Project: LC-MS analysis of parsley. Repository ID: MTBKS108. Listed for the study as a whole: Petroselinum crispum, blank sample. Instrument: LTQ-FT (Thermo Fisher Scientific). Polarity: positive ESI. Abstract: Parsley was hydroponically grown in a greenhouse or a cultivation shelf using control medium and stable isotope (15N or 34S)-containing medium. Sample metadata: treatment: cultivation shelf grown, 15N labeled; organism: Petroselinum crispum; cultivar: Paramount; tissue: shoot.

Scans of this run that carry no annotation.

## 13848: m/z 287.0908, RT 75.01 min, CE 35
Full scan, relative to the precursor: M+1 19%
202.9989[999]

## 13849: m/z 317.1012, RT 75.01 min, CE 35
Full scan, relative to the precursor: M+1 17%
233.0452[999]  232.2053[108]  231.0850[95]

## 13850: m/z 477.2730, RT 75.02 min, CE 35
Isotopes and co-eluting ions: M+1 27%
459.1909[999]  335.2679[671]  415.2444[78]

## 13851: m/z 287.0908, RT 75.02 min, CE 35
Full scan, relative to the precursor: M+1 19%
203.0583[999]  204.0878[469]  202.1762[42]

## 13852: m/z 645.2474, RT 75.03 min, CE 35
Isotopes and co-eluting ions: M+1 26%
627.4608[999]  479.2894[960]  613.3416[599]  459.2313[400]  491.2645[352]  478.5224[208]  626.3367[159]  461.3184[156]  612.4365[155]  617.3953[128]

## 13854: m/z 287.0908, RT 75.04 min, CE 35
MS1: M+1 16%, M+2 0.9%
202.9963[999]

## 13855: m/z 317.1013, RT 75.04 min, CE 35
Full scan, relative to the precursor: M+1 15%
233.0344[999]  231.0731[82]  232.0242[70]

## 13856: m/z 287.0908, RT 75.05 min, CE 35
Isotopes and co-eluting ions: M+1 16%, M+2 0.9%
203.0210[999]  204.1015[531]

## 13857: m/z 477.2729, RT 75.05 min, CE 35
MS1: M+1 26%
459.2337[999]  335.3473[702]  415.1705[80]  261.2835[44]

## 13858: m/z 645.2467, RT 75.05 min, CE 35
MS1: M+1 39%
479.3004[999]  627.3976[914]  613.2880[509]  459.3060[338]  491.2590[313]  461.3683[221]  478.5296[206]  617.3674[167]  626.3367[150]  447.2371[125]

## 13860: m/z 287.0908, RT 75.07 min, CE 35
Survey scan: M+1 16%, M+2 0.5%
202.9675[999]

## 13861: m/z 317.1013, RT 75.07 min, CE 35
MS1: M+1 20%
233.0444[999]  232.2443[115]  231.0637[95]

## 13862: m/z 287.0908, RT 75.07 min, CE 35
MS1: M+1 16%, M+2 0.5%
202.9915[999]  204.0205[309]

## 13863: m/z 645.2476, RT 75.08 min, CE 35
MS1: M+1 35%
479.3059[999]  627.3918[795]  613.3804[561]  459.2758[392]  491.3054[318]  461.3486[207]  626.5613[169]  478.3318[123]  617.4754[116]  595.4357[116]

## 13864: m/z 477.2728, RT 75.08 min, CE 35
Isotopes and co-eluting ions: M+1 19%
459.2387[999]  335.3097[685]  415.2345[75]  334.2285[58]

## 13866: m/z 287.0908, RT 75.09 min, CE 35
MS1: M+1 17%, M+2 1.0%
203.0259[999]

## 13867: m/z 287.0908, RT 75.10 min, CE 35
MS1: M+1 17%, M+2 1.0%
202.9819[999]  203.9788[429]

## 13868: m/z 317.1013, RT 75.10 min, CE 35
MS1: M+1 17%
233.0537[999]  232.2389[126]  231.0612[100]

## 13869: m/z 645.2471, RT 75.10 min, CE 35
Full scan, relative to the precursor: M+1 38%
479.2967[999]  627.3578[818]  613.3367[465]  459.1515[381]  491.2709[325]  626.5831[195]  478.5535[191]  461.3135[153]  617.4529[144]  595.3205[124]

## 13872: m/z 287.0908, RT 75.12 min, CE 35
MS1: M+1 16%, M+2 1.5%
202.9661[999]

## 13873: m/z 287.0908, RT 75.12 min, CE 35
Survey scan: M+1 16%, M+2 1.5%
203.0568[999]  204.0050[369]

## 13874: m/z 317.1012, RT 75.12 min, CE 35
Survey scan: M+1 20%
233.0217[999]  232.1385[90]  231.0522[89]

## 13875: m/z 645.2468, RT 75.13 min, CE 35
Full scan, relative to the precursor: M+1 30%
479.2608[999]  627.4158[820]  613.3282[508]  459.2565[392]  491.1523[361]  626.4772[202]  461.2787[194]  478.3837[149]  617.4512[142]  595.4123[135]

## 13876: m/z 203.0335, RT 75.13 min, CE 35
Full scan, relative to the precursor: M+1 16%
159.0138[999]  147.0071[451]  175.0670[367]  131.0619[169]

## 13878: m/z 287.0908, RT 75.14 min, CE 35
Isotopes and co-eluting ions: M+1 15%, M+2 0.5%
203.0404[999]

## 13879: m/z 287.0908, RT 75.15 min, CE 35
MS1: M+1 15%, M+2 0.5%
203.0196[999]  204.0123[367]

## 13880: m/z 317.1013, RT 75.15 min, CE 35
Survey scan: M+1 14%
233.0592[999]  232.2305[122]  231.0435[94]

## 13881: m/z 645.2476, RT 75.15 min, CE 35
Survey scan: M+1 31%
479.2866[999]  627.3776[920]  613.3876[560]  459.1827[378]  491.2908[330]  461.3067[214]  626.5586[201]  478.4915[186]  617.3787[147]  612.4677[144]

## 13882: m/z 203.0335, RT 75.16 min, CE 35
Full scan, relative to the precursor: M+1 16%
159.0237[999]  146.9840[455]  175.0265[371]  131.0094[239]

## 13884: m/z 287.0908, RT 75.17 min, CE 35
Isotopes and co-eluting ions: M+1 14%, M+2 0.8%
203.0126[999]
